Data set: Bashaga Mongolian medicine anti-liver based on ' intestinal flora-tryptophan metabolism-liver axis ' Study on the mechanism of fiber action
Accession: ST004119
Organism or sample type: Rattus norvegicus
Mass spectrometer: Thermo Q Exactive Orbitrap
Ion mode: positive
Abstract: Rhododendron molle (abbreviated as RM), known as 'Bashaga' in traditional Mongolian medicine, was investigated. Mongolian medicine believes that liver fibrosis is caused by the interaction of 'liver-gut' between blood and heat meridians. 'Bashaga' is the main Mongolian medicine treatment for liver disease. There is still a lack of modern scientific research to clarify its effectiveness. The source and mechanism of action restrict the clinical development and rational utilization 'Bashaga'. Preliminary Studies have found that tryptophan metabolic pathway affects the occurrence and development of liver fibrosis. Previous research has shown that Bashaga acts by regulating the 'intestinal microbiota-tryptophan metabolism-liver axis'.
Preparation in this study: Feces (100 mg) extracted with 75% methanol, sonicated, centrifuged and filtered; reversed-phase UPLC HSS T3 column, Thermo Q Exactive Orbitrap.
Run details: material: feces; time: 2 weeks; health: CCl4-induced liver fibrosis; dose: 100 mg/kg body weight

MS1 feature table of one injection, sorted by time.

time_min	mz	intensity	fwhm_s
2.48	261.144	2.5e5	12
2.48	204.077	2.5e5	8
2.48	221.128	2.4e5	9
2.48	259.129	2.4e5	15
2.48	215.139	2.4e5	13
2.48	150.077	2.3e5	9
2.48	176.092	2.3e5	15
2.48	146.092	2.2e5	8
2.48	333.166	2.2e5	10
2.48	301.150	2.2e5	13
2.48	236.149	2.1e5	8
2.48	293.134	2.1e5	15
2.48	128.082	2.0e5	13
2.52	246.134	2.1e6	14
2.52	184.964	2.0e6	9
2.52	225.991	1.3e6	9
2.52	230.970	1.2e6	9
2.52	202.975	1.1e6	9
2.52	315.155	5.4e5	10
2.52	207.980	4.6e5	11
2.52	156.102	3.8e5	13
2.52	253.986	2.9e5	6
2.52	229.962	2.6e5	9
2.52	312.884	2.4e5	9
2.52	174.076	2.1e5	23
2.56	154.061	1.3e6	10
2.56	283.140	5.6e5	10
2.56	256.104	4.6e5	10
2.59	168.113	1.7e6	10
2.59	104.053	1.5e6	10
2.59	336.155	1.5e6	21
2.59	277.139	1.4e6	12
2.59	280.175	5.5e5	16
2.59	109.076	3.5e5	10
2.59	249.144	3.2e5	10
2.59	139.982	2.2e5	28
2.59	124.957	2.1e5	8
2.63	121.040	1.7e6	10
2.63	274.103	1.7e6	18
2.63	142.967	1.1e6	79
